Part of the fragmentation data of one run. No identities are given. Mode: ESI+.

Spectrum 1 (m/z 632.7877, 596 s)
strong (>30%): 117.0963 175.1371 233.1787 389.2540 405.2491 417.2668 447.2942 463.2895 475.3094 505.3369 521.3319 563.3771 579.3704 621.4200

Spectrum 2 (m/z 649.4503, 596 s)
strong (>30%): 117.0956 175.1371 313.2015 389.2524 410.2604 439.2823 447.2933 449.2747 468.3040 497.3211 505.3377 563.3784 621.4202 623.3982

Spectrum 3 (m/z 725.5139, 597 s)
strong (>30%): 99.0865 117.0960 133.0906 157.1262 175.1376 233.1784 389.2538 447.2937 505.3349 621.4207 679.4601 721.8100 722.1455 722.4785

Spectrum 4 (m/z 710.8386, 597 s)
strong (>30%): 99.0853 115.0799 117.0959 133.0905 157.1271 175.1375 233.1792 447.2939 505.3358 563.3786 707.1381 707.4707 707.8052 708.1387

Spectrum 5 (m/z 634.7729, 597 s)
strong (>30%): 634.7634
medium (5-30%): 117.0960 175.1372 389.2533 417.2691 446.2864 447.2944 463.2897 475.3083 505.3361 563.3780 621.4175
weak (<5%): 409.2680 504.3288

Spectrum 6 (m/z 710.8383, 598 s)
strong (>30%): 99.0855 117.0958 133.0900 157.1263 175.1375 233.1781 447.2929 505.3328 563.3763 621.4171 707.1341 707.4680 707.8050 708.1340

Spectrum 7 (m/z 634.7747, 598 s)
strong (>30%): 117.0957 175.1371 389.2536 405.2502 409.2689 417.2668 446.2884 447.2950 463.2889 475.3087 504.3290 505.3373 563.3771 621.4183

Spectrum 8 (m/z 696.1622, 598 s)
strong (>30%): 99.0857 115.0808 117.0962 133.0908 157.1268 175.1369 417.2675 477.3031 505.3388 593.3881 651.4308 692.7982 693.1309 693.4647

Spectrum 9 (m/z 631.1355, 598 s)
strong (>30%): 117.0959 175.1371 389.2535 405.2486 417.2677 446.2876 447.2951 448.2981 463.2880 475.3100 505.3372 563.3774 579.3722 621.4198

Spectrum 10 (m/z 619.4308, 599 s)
strong (>30%): 117.0960 175.1373 313.2015 331.2128 389.2534 395.2527 419.2647 424.2749 447.2941 453.2968 482.3176 505.3375 563.3759 593.3898

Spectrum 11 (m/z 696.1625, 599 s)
strong (>30%): 99.0859 115.0798 117.0961 133.0905 157.1276 175.1370 389.2524 447.2943 505.3354 563.3743 621.4195 692.7944 693.1326 693.4646

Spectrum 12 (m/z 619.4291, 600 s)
strong (>30%): 117.0965 175.1374 361.2236 389.2543 409.2717 419.2635 424.2755 447.2948 453.2962 477.3074 505.3368 535.3499 563.3785 593.3876

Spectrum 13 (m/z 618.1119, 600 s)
strong (>30%): 117.0961 175.1382 361.2229 389.2543 395.2524 409.2696 419.2625 447.2951 453.2961 477.3056 505.3360 535.3514 563.3771 593.3894

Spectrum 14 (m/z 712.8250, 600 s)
strong (>30%): 117.0964 175.1382 349.1876 389.2488 409.2681 418.2572 447.2892 476.2988 505.3319 534.3411 563.3717 621.4159 679.4596 697.4341

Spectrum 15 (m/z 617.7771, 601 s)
strong (>30%): 117.0962 175.1372 361.2231 389.2551 395.2547 419.2642 424.2755 447.2962 453.2956 477.3046 505.3365 535.3494 563.3779 593.3883

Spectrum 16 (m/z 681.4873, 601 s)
strong (>30%): 99.0852 117.0961 157.1261 175.1381 233.1792 389.2558 419.2640 447.2937 505.3373 563.3764 678.1184 678.4542 679.2000 679.4535

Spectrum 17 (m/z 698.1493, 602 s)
strong (>30%): 117.0961 175.1371 363.2026 389.2529 425.2659 447.2943 454.2862 483.3046 505.3353 512.3279 563.3783 621.4196 653.4098 679.4590

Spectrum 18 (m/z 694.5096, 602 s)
strong (>30%): 117.0963 175.1372 389.2524 447.2964 505.3365 563.3783 621.4206 679.4595 692.1255 692.4601 692.7946
medium (5-30%): 99.0858 157.1277 483.3064

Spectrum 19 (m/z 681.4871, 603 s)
strong (>30%): 99.0859 117.0962 133.0907 157.1268 175.1372 389.2538 447.2950 505.3360 563.3784 621.4202 667.4288 678.1180 678.4536 679.4579

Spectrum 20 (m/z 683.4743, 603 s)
strong (>30%): 117.0956 175.1374 389.2534 403.2495 432.2727 447.2951 461.2931 490.3127 505.3363 563.3759 621.4193 667.4236 679.4638 680.4707

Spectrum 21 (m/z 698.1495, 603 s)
strong (>30%): 117.0962 175.1374 389.2547 396.2452 425.2663 447.2940 454.2870 483.3063 505.3351 512.3271 541.3490 563.3783 621.4197 679.4572

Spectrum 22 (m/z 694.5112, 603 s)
strong (>30%): 117.0961 447.2943 563.3774 692.1246 692.4600 692.7933
medium (5-30%): 175.1374 233.1784 389.2539 454.2880 505.3350 621.4194 653.4091 679.4612

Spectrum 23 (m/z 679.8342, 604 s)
strong (>30%): 117.0957 175.1364 389.2540 447.2959 505.3356 563.3782 621.4200 667.4222 677.4476 677.7812 678.1184
medium (5-30%): 133.0912 403.2499 432.2713

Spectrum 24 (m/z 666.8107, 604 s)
strong (>30%): 87.0500 99.0860 117.0958 175.1376 233.1792 389.2543 439.2823 447.2963 505.3374 563.3790 565.3574 621.4214 663.4410 663.7773

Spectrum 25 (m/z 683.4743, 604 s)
strong (>30%): 117.0960 175.1382 389.2543 403.2518 432.2739 447.2950 461.2940 490.3151 505.3376 519.3354 563.3801 621.4188 667.4244 679.4627

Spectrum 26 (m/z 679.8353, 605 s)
strong (>30%): 117.0962 389.2535 447.2965 505.3367 677.4490 677.7848 678.1182
medium (5-30%): 175.1377 377.2179 461.2941 490.3149 563.3789 621.4205 667.4281

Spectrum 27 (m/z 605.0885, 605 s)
strong (>30%): 117.0957 313.2018 331.2137 375.2387 380.2490 389.2559 431.2849 433.2793 447.2957 460.3049 491.3254 505.3383 549.3633 563.3803

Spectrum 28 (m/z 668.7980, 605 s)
strong (>30%): 117.0959 175.1377 313.2025 389.2538 391.2326 409.2705 410.2612 439.2810 447.2954 468.3003 497.3241 505.3384 563.3781 621.4203

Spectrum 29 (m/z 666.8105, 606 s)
strong (>30%): 117.0963 175.1377 389.2543 391.2322 447.2950 449.2747 468.3010 497.3233 505.3372 507.3167 563.3782 621.4199 623.3990 663.4471

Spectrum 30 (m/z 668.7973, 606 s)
strong (>30%): 668.7874
medium (5-30%): 117.0963 175.1373 389.2530 391.2340 409.2679 439.2822 447.2956 468.3023 497.3217 505.3378 563.3780 621.4201
weak (<5%): 410.2618

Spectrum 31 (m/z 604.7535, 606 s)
strong (>30%): 117.0965 175.1375 373.2419 389.2555 402.2625 431.2827 433.2786 447.2970 460.3031 489.3212 491.3218 505.3358 549.3619 563.3768

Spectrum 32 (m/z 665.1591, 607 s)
strong (>30%): 117.0957 175.1370 389.2537 410.2621 439.2809 447.2949 468.3006 505.3376 563.3792 621.4189 623.4012 662.7745 663.1089 663.4442

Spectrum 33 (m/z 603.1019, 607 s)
strong (>30%): 117.0956 175.1373 331.2134 373.2387 375.2405 389.2551 431.2823 433.2790 447.2957 489.3229 491.3205 505.3381 549.3610 563.3801

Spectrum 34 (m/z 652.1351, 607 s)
strong (>30%): 117.0957 175.1371 389.2534 405.2495 417.2669 446.2888 447.2950 463.2882 475.3073 505.3351 563.3793 579.3732 621.4193 637.4125

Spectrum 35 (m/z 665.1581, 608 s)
strong (>30%): 117.0955 389.2538 447.2953 505.3376 563.3781 621.4192 662.7733 663.1063 663.4413
medium (5-30%): 175.1371 410.2611 439.2816 497.3230 623.3994

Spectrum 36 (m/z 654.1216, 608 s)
strong (>30%): 117.0960 175.1368 388.2466 389.2534 405.2479 417.2674 446.2881 447.2945 475.3085 504.3295 505.3365 563.3766 621.4193 637.4145

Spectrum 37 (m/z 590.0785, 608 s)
strong (>30%): 117.0947 313.2007 331.2108 380.2509 389.2537 409.2704 438.2906 447.2951 467.3122 496.3335 505.3363 563.3773 587.5499
medium (5-30%): 588.5518

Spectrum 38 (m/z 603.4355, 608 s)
strong (>30%): 117.0953 175.1368 375.2362 389.2549 402.2608 433.2762 447.2966 489.3201 491.3198 505.3368 518.3431 549.3647 563.3762 601.8965

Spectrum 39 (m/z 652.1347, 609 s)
strong (>30%): 117.0960 175.1374 389.2536 405.2486 417.2672 446.2898 447.2942 463.2890 475.3109 505.3365 563.3779 579.3723 621.4198 637.4135

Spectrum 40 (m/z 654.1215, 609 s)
strong (>30%): 117.0963 389.2534 405.2468 409.2701 417.2673 438.2898 446.2896 447.2950 475.3084 504.3310 505.3363 563.3770 621.4200 637.4163

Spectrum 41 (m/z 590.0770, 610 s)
strong (>30%): 590.0684
medium (5-30%): 389.2549 447.2954 505.3362 563.3805
weak (<5%): 117.0957 175.1369 331.2136 371.2447 380.2493 409.2705 438.2906 467.3123 587.5492

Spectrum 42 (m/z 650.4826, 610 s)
strong (>30%): 117.0959 175.1375 389.2531 405.2489 446.2872 447.2953 463.2890 505.3367 521.3309 563.3781 579.3727 621.4197 637.4149 648.4338

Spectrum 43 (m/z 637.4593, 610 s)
strong (>30%): 117.0958 175.1370 389.2539 395.2552 419.2655 447.2945 453.2978 477.3076 505.3376 563.3788 593.3892 621.4198 635.1680 635.4190

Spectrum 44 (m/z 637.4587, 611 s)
strong (>30%): 117.0961 175.1375 389.2533 419.2650 424.2750 447.2945 453.2960 477.3068 505.3371 563.3771 593.3890 621.4186 635.1680 635.4218

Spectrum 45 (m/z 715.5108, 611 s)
strong (>30%): 99.0861 117.0960 133.0908 157.1269 175.1370 177.1166 233.1787 447.2946 505.3359 563.3779 679.4579 712.1423 712.4752 712.8118

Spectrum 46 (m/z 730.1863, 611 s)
strong (>30%): 99.0864 117.0963 175.1372 233.1794 389.2501 447.2914 505.3336 563.3757 621.4163 679.4587 726.4811 726.8156 727.1517 727.4841

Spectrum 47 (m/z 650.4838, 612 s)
strong (>30%): 117.0962 175.1383 389.2530 405.2481 446.2886 447.2963 463.2908 505.3364 563.3802 621.4188 637.4147 648.1009 648.4330 648.7677

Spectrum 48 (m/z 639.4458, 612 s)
strong (>30%): 117.0962 175.1377 361.2217 389.2546 419.2636 424.2756 447.2962 453.2969 477.3069 482.3164 505.3366 563.3779 593.3877 621.4199

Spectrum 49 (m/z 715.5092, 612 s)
strong (>30%): 117.0963 157.1269 175.1377 233.1789 389.2543 447.2943 454.2865 505.3375 563.3757 621.4211 679.4592 711.8062 712.1398 712.4755

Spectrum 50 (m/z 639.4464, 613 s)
strong (>30%): 117.0961 175.1370 361.2231 389.2541 419.2639 424.2759 447.2952 453.2967 477.3032 482.3186 505.3365 563.3780 593.3906 621.4193

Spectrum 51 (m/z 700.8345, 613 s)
strong (>30%): 99.0859 115.0804 117.0960 157.1266 175.1373 233.1789 389.2533 405.2483 447.2964 505.3369 563.3789 621.4192 697.4689 697.8036

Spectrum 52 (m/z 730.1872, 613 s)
strong (>30%): 117.0959 175.1379 389.2519 447.2912 505.3304 534.3393 563.3722 621.4156 679.4611 697.4356 726.4843 726.8172 727.1507 727.4807

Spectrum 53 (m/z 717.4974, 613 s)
strong (>30%): 117.0956 175.1382 389.2534 396.2450 425.2656 438.2916 447.2960 454.2859 505.3365 512.3294 563.3798 621.4185 679.4607 711.4502

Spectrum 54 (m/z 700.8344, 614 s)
strong (>30%): 99.0861 117.0958 157.1268 175.1372 233.1797 389.2547 447.2955 505.3341 563.3772 621.4198 679.4614 697.1292 697.4665 697.8018

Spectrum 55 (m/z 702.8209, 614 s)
strong (>30%): 117.0961 133.0909 175.1377 389.2540 403.2498 432.2744 447.2950 461.2945 490.3168 505.3360 519.3333 563.3778 621.4203 679.4602

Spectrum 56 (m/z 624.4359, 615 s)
strong (>30%): 117.0958 375.2376 389.2530 402.2612 431.2821 433.2797 447.2962 460.3036 491.3211 505.3367 563.3774 607.4024 621.4186 622.0287

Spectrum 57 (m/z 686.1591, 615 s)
strong (>30%): 117.0962 157.1271 175.1371 233.1791 389.2534 447.2946 505.3351 563.3803 621.4247 679.4642 682.6983 682.7919 683.1273 683.4573

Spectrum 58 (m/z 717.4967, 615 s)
strong (>30%): 117.0959 175.1371 389.2540 425.2663 447.2944 454.2881 483.3069 505.3371 512.3270 541.3491 563.3790 621.4214 679.4602 711.4495

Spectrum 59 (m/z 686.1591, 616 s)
strong (>30%): 99.0859 117.0961 157.1263 175.1376 389.2534 447.2971 505.3351 563.3793 621.4210 679.4609 681.4422 682.7926 683.1280 683.4601

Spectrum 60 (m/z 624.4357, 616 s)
strong (>30%): 117.0962 389.2536 402.2616 409.2704 431.2830 433.2794 447.2955 460.3047 489.3249 491.3219 505.3374 563.3776 607.4069 621.4205

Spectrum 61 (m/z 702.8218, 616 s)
strong (>30%): 117.0959 175.1378 389.2543 403.2513 432.2727 447.2951 461.2941 490.3148 505.3368 519.3349 548.3578 563.3798 621.4209 679.4652

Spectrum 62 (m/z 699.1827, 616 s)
strong (>30%): 117.0963 447.2951 505.3354 696.7962 697.1320 697.4645
medium (5-30%): 175.1371 389.2531 461.2926 490.3148 563.3789 621.4214 667.4251 679.4621

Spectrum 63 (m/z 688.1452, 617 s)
strong (>30%): 688.1350
medium (5-30%): 117.0959 389.2539 447.2950 468.3033 497.3231 505.3350 563.3784 621.4187 679.4626
weak (<5%): 175.1370 409.2690 439.2820 681.4421

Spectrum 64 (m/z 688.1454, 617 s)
strong (>30%): 117.0960 175.1376 389.2544 410.2594 439.2808 447.2944 468.3020 497.3220 505.3374 526.3438 563.3786 621.4217 679.4615 681.4439

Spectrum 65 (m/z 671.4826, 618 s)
strong (>30%): 117.0959 175.1377 233.1789 389.2542 405.2497 446.2891 447.2963 505.3377 563.3773 621.4186 637.4136 668.1171 668.4517 668.7892

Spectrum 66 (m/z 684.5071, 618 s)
strong (>30%): 117.0959 175.1372 389.2540 447.2957 497.3207 505.3381 563.3790 621.4200 623.4022 679.4613 681.4437 682.1225 682.4550 682.7913

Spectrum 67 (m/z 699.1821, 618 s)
strong (>30%): 447.2965 696.7963 697.1316 697.4645
medium (5-30%): 117.0960 175.1376 389.2536 432.2746 490.3141 505.3374 563.3771 621.4208 673.1240 679.4648

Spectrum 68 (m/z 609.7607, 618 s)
strong (>30%): 117.0956 175.1374 380.2493 389.2536 409.2699 438.2914 447.2952 467.3114 496.3322 505.3385 563.3770
medium (5-30%): 313.2018 331.2125 351.2297

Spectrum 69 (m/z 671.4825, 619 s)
strong (>30%): 117.0964 175.1370 233.1788 389.2536 405.2482 417.2667 446.2878 447.2952 463.2921 504.3299 505.3370 563.3773 621.4208 637.4169

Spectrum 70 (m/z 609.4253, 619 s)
strong (>30%): 609.4164
medium (5-30%): 389.2545 447.2951 505.3370 563.3793
weak (<5%): 117.0960 175.1369 331.2133 371.2441 380.2509 409.2696 438.2903 467.3131 496.3346

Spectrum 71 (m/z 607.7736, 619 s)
strong (>30%): 117.0965 175.1375 313.2031 380.2496 389.2543 409.2711 438.2915 447.2955 448.2981 467.3125 496.3312 505.3374 506.3414 563.3787

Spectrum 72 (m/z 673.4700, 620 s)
strong (>30%): 117.0961 388.2468 389.2546 405.2481 409.2704 417.2684 438.2915 446.2876 447.2956 475.3089 505.3367 563.3778 621.4194 637.4146

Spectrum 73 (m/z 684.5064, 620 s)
strong (>30%): 117.0961 389.2538 447.2953 505.3368 563.3780 621.4203 679.4605 682.1224 682.4548 682.7910
medium (5-30%): 175.1375 439.2814 468.3027 681.4444

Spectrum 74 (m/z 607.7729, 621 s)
strong (>30%): 117.0961 389.2539 409.2708 438.2907 447.2961 467.3109 496.3329 505.3372 563.3788
medium (5-30%): 175.1377 313.2018 331.2144 380.2484 564.3812

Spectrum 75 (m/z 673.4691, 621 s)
strong (>30%): 673.4590
medium (5-30%): 117.0961 389.2530 417.2681 446.2886 447.2952 475.3106 504.3325 505.3374 563.3782 621.4198 637.4152
weak (<5%): 175.1373 409.2705

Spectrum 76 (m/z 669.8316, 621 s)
strong (>30%): 117.0961 175.1382 388.2474 389.2542 405.2483 417.2679 446.2891 447.2953 475.3089 505.3376 563.3779 621.4214 637.4147 667.7823

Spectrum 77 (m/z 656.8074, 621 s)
strong (>30%): 117.0963 175.1373 389.2542 395.2561 419.2637 424.2751 447.2956 453.2981 477.3051 505.3372 535.3485 563.3792 621.4194 651.4321

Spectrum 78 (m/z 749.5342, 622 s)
strong (>30%): 99.0862 117.0959 157.1275 175.1381 233.1789 389.2530 447.2909 505.3322 563.3710 621.4177 679.4620 745.8292 746.1655 746.4986

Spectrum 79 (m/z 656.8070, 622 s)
strong (>30%): 117.0963 175.1373 389.2530 419.2639 424.2761 447.2949 477.3051 482.3182 505.3388 535.3468 563.3776 593.3890 621.4213 651.4324

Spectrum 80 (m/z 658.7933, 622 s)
strong (>30%): 117.0958 175.1369 389.2540 395.2536 409.2693 419.2636 424.2747 447.2953 453.2970 482.3170 505.3359 563.3781 621.4177 651.4313

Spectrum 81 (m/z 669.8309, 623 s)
strong (>30%): 117.0961 175.1375 389.2537 405.2487 446.2868 447.2941 505.3360 563.3790 579.3731 621.4205 637.4139 667.4471 667.7787 668.1149

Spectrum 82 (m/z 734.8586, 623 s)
strong (>30%): 99.0854 115.0797 117.0961 157.1267 175.1370 233.1781 447.2939 505.3371 563.3784 621.4229 679.4592 731.1533 731.4884 731.8234

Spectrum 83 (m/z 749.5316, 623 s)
strong (>30%): 99.0859 117.0961 157.1274 175.1370 389.2505 447.2883 505.3318 563.3748 621.4156 679.4590 737.5019 745.8287 746.1631 746.5020

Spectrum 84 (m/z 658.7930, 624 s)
strong (>30%): 117.0964 389.2533 419.2643 424.2747 438.2901 447.2936 453.2960 477.3057 482.3174 505.3363 563.3790 593.3889 621.4197 651.4305

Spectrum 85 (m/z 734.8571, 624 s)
strong (>30%): 115.0804 117.0965 157.1275 175.1374 233.1784 389.2533 447.2945 505.3386 563.3823 621.4204 679.4614 731.1519 731.4886 731.8267

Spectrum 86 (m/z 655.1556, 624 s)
strong (>30%): 117.0960 361.2227 389.2532 419.2653 424.2760 447.2957 453.2969 477.3047 482.3181 505.3362 563.3787 593.3879 621.4200 651.4318

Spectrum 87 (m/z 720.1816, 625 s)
strong (>30%): 115.0808 117.0960 133.0907 157.1264 175.1367 233.1790 389.2539 447.2928 621.4180 709.4707 716.4800 716.8137 717.1510 717.4882

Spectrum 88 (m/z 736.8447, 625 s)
strong (>30%): 117.0961 175.1368 389.2530 409.2700 425.2648 447.2954 454.2854 483.3084 505.3364 512.3287 541.3500 563.3799 621.4207 679.4642

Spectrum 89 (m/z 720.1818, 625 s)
strong (>30%): 99.0860 117.0963 157.1269 175.1369 389.2538 447.2948 505.3376 563.3791 621.4201 679.4644 716.4825 716.8140 717.1524 717.4866

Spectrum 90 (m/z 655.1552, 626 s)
strong (>30%): 117.0969 175.1376 389.2542 395.2552 419.2650 447.2964 453.2969 477.3054 482.3170 505.3366 563.3784 593.3892 621.4207 651.4310

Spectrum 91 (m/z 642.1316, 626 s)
strong (>30%): 117.0963 175.1372 375.2392 389.2542 433.2790 447.2964 460.3045 491.3242 505.3365 549.3647 563.3803 607.4045 621.4211 638.6723

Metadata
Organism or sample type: Mus musculus
MS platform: impact
Latitude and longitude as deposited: 32.84 N, 117.26 W
Infection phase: post
Extract: 50% methanol
Method: LC-MS C18 positive ESI, maXis Impact
Treatment: uninfected control
Time: day 49 post-infection
Health: healthy
Material: feces
Accession: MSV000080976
